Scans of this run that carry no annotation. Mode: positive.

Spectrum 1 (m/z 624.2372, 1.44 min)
strong (>30%): 622.0286
medium (5-30%): 540.0059
weak (<5%): 477.9889

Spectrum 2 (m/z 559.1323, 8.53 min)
strong (>30%): 559.1311
medium (5-30%): 223.0632 225.0534 357.0661
weak (<5%): 227.0410 269.0022 281.0523 283.0511 287.0103 299.0612 300.0637 301.0616

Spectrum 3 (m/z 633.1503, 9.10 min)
strong (>30%): 633.1495
medium (5-30%): 223.0640 224.0656 225.0607 266.9973 283.0497 285.0098 299.0617 301.0595 355.0695 356.0725 357.0665 358.0697 373.1006
weak (<5%): 73.0498 149.0450 207.0343 226.0421 226.0660 267.9975 268.9991 281.0582 282.0623 287.0034 300.0631 342.0191 343.0226 361.0279 371.0931 431.0859

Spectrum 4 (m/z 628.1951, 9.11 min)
strong (>30%): 223.0630 299.0620 355.0702 356.0704
medium (5-30%): 167.0562 207.0316 224.0642 225.0441 266.9982 267.9990 281.0504 282.0509 283.0513 285.0096 286.0116 297.0873 300.0630 301.0630 341.0184 357.0682 359.0287 360.0273 371.1030 372.1006 429.0896 430.0945
weak (<5%): 149.0454 208.0331 342.0196 373.0913

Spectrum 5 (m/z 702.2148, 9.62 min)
strong (>30%): 223.0630 355.0703 359.0285
medium (5-30%): 73.0478 149.0445 224.0632 225.0445 266.9988 281.0497 282.0545 285.0103 286.0081 297.0845 299.0629 300.0625 301.0630 341.0201 342.0190 356.0693 357.0692 360.0279 361.0298 371.1039 372.0950 373.0924 429.0909 430.0916 431.0876 445.1162
weak (<5%): 207.0320

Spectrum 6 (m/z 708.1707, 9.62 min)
strong (>30%): 708.1711
medium (5-30%): 225.0597 301.0633 355.0657 356.0721 357.0670 358.0671
weak (<5%): 362.0266 373.1018 431.0885

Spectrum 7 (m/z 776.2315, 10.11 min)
strong (>30%): 223.0646 299.0646 355.0703 356.0714 359.0280 371.1006
medium (5-30%): 73.0476 149.0466 224.0642 225.0414 225.0615 267.0008 268.9975 281.0494 282.0503 283.0494 285.0090 297.0865 300.0621 301.0572 341.0161 342.0201 357.0696 360.0273 361.0276 372.1017 373.0980 415.0404 429.0875 430.0909 431.0863 445.1201 446.1151
weak (<5%): 207.0329 226.0421

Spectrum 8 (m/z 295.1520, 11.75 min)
strong (>30%): 115.9642 117.9600
medium (5-30%): 119.9528 133.9745 135.9697 148.9589 179.0671 211.9451 229.9594 254.2809
weak (<5%): 116.9679

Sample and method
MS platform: impact
Study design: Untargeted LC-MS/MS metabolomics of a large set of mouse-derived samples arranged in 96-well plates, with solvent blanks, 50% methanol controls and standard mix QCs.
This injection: method: C18 RP-UHPLC, Bruker Maxis Impact, positive mode LC-MS/MS; run type: blank
Tags: GNPS, Metabolomics, mus musculus
MassIVE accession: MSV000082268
